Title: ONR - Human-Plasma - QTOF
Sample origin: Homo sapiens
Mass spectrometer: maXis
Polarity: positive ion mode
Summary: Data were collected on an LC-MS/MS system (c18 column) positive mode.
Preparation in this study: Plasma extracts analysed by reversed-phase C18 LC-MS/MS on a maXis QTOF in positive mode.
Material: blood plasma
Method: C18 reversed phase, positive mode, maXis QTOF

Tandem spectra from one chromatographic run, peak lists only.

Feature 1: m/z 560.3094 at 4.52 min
strong (>30%): 560.3090
weak (<5%): 133.0862 199.0217 263.0776 387.2130 405.2222 557.2957

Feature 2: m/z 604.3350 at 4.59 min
strong (>30%): 604.3344
weak (<5%): 133.0836 299.1363 601.3007 601.8186 602.3353

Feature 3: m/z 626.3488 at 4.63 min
strong (>30%): 623.0323 626.3488
medium (5-30%): 541.0122 622.0278 624.0317
weak (<5%): 478.9938

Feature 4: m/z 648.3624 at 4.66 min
strong (>30%): 648.3618
medium (5-30%): 645.3389
weak (<5%): 305.1570 646.0082

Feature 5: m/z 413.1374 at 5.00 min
strong (>30%): 142.9382
medium (5-30%): 159.1149 197.1338 213.1627 253.1957
weak (<5%): 254.1962

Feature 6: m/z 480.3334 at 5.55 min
strong (>30%): 316.2626 480.3304
medium (5-30%): 317.2662 334.2764
weak (<5%): 142.9413 288.2674 477.2485

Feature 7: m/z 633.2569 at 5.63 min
strong (>30%): 299.1391 633.2549
medium (5-30%): 255.1117 256.1154 285.1269 286.1272 300.1399 301.1241 327.1362 427.1540 429.1642 454.2638 472.2777 552.2281 553.2422 570.2462 596.1970 614.2072

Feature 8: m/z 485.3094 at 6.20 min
strong (>30%): 485.3082
medium (5-30%): 483.2881
weak (<5%): 403.1624

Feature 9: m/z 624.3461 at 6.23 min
strong (>30%): 622.0289
medium (5-30%): 255.2106 477.9888 540.0064
weak (<5%): 558.0173

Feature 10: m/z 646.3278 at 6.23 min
strong (>30%): 469.2924
medium (5-30%): 451.2811 470.2966 511.2968 644.0150 646.3202
weak (<5%): 199.0253 471.3101

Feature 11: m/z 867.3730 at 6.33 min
strong (>30%): 453.1673
medium (5-30%): 437.1925 454.1703 455.1663

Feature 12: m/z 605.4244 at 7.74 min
strong (>30%): 605.4243
medium (5-30%): 321.2378 345.2404

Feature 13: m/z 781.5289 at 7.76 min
strong (>30%): 781.5293
medium (5-30%): 343.2210

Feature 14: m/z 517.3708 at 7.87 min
strong (>30%): 517.3709
medium (5-30%): 343.2192 344.2273 345.2384
weak (<5%): 355.2106

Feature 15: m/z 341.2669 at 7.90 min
strong (>30%): 341.2675
medium (5-30%): 80.9482 95.0880 298.2729

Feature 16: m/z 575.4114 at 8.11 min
strong (>30%): 575.4125
weak (<5%): 317.2084

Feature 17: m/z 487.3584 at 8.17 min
strong (>30%): 263.0471 319.1087 375.1717 487.3583
medium (5-30%): 264.0497 320.1123 376.1773 431.2354 432.2397

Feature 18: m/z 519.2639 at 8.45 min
strong (>30%): 519.2627
medium (5-30%): 307.1083 363.1749 364.1731 517.3702

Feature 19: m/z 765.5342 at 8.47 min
strong (>30%): 765.5317

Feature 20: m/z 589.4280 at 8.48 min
strong (>30%): 589.4293
medium (5-30%): 519.2604 587.5429
weak (<5%): 558.0098

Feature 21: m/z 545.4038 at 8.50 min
strong (>30%): 545.4019
weak (<5%): 371.2511

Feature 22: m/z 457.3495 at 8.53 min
strong (>30%): 457.3501
medium (5-30%): 343.2223
weak (<5%): 95.0863 261.1330 344.2326 345.2368 454.2960

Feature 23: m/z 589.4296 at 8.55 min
strong (>30%): 589.4285
medium (5-30%): 587.5474
weak (<5%): 343.2195 345.2394

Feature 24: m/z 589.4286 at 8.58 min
strong (>30%): 587.5472 589.4291
weak (<5%): 123.0396 235.1336 287.1959 305.2097 345.2352 529.2886

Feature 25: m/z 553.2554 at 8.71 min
strong (>30%): 550.6302 551.6340 553.2557
medium (5-30%): 298.3454 419.1832

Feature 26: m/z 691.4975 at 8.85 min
strong (>30%): 691.4973
weak (<5%): 226.9476

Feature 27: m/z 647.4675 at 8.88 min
strong (>30%): 647.4724
medium (5-30%): 197.0811
weak (<5%): 196.8633 359.2173

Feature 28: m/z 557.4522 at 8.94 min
strong (>30%): 301.2130
medium (5-30%): 140.0668 197.0775 237.1103 302.2110
weak (<5%): 137.0574 195.1008 555.2719

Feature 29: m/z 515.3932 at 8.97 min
strong (>30%): 515.3931
medium (5-30%): 80.9463 198.8619 399.2838 513.3474
weak (<5%): 140.0662

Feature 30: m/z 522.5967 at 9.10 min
strong (>30%): 522.5991
medium (5-30%): 270.3180

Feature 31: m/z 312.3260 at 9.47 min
strong (>30%): 312.3271
medium (5-30%): 116.1078

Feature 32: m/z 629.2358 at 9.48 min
strong (>30%): 331.1022 343.1040
medium (5-30%): 332.1065 629.2361
weak (<5%): 300.8104 333.1025

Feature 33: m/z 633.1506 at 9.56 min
strong (>30%): 633.1494
medium (5-30%): 357.0674
weak (<5%): 181.0824 185.8931 223.0634 225.0609 285.0132 287.0078 299.0640 300.0639 301.0597 342.7686 343.0221 355.0681 356.0698 358.0746 361.0264 373.1007

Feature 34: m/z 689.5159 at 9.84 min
strong (>30%): 689.5195
medium (5-30%): 342.7776
weak (<5%): 686.4559 687.4038

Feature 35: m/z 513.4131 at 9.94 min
strong (>30%): 513.4127
medium (5-30%): 184.8894 283.2644
weak (<5%): 82.9451 209.0786 511.2896

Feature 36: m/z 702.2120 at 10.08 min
strong (>30%): 223.0628 281.0515 285.0110 299.0629 341.0185 355.0709 356.0709 359.0313 371.1034
medium (5-30%): 149.0406 225.0441 282.0495 286.0111 297.0812 357.0670 360.0277 429.0901 430.0857

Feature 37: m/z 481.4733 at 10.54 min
strong (>30%): 226.2171 282.2811
medium (5-30%): 184.8898 198.1853 199.1895 225.2298 227.2203 243.2421 283.2827 299.3109 310.3130 311.3229 479.2852
weak (<5%): 107.9670 215.2088 281.2933

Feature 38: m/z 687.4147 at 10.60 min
strong (>30%): 687.4171
medium (5-30%): 123.0413 181.0835 190.9015 284.8136 329.1586 685.4397 685.5651

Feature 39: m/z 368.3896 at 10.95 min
strong (>30%): 368.3911
medium (5-30%): 69.0692 97.0649
weak (<5%): 82.9455 102.0917 137.0597 193.0850

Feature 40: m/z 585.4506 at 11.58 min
strong (>30%): 585.4497
medium (5-30%): 80.9480 209.0773 221.1105 529.3884 582.2926 583.3193
weak (<5%): 90.9785 173.0803 193.0816 211.0919 295.1516 309.1737 335.1584 354.1553 530.3902 582.4069

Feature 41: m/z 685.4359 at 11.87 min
strong (>30%): 685.4358
weak (<5%): 683.4311

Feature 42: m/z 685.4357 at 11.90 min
strong (>30%): 685.4354

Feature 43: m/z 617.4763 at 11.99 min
strong (>30%): 559.5168 560.5216 615.5788
medium (5-30%): 475.9947 477.9831 540.0053 561.5186
weak (<5%): 415.9699 558.0190

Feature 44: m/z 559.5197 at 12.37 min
strong (>30%): 559.5161
medium (5-30%): 123.0424 158.9654
weak (<5%): 82.9447 90.9749 137.0547 139.0355 209.0787 235.1322 237.1064 239.1242 557.3062 557.3805 557.4473

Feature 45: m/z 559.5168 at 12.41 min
strong (>30%): 559.5180
weak (<5%): 80.9486 90.9768 103.0134 107.9680 123.0392 158.9634 195.1017 197.0787 237.1133 272.9695 293.1750 405.2257 557.2953 557.3787 557.4205 557.4946

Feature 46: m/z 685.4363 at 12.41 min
strong (>30%): 685.4362
medium (5-30%): 216.9236 226.9501 237.1105 683.3540 683.4380
weak (<5%): 123.0434 129.9858 181.0850 193.0824 197.0756 218.9174 267.1219 295.1508 297.1242 421.2177 683.3229 683.6303

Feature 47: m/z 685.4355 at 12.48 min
strong (>30%): 685.4346
medium (5-30%): 123.0413 179.0679 209.0769 211.0954 683.4516 683.5981 683.6289
weak (<5%): 226.9543 237.1094 267.1182 311.1508

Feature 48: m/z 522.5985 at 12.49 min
strong (>30%): 522.5975
medium (5-30%): 123.0408
weak (<5%): 90.9765 181.0826 191.1064 205.0858 209.0749 235.1348 270.3131 325.1265 385.1753 519.3556 519.4131 520.3624

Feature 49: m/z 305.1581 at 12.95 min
strong (>30%): 305.1573
medium (5-30%): 90.9763 167.9917 249.1161 303.1433

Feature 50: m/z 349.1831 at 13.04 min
strong (>30%): 349.1824
medium (5-30%): 347.1648
weak (<5%): 181.0828 235.0938 289.1429 291.1195
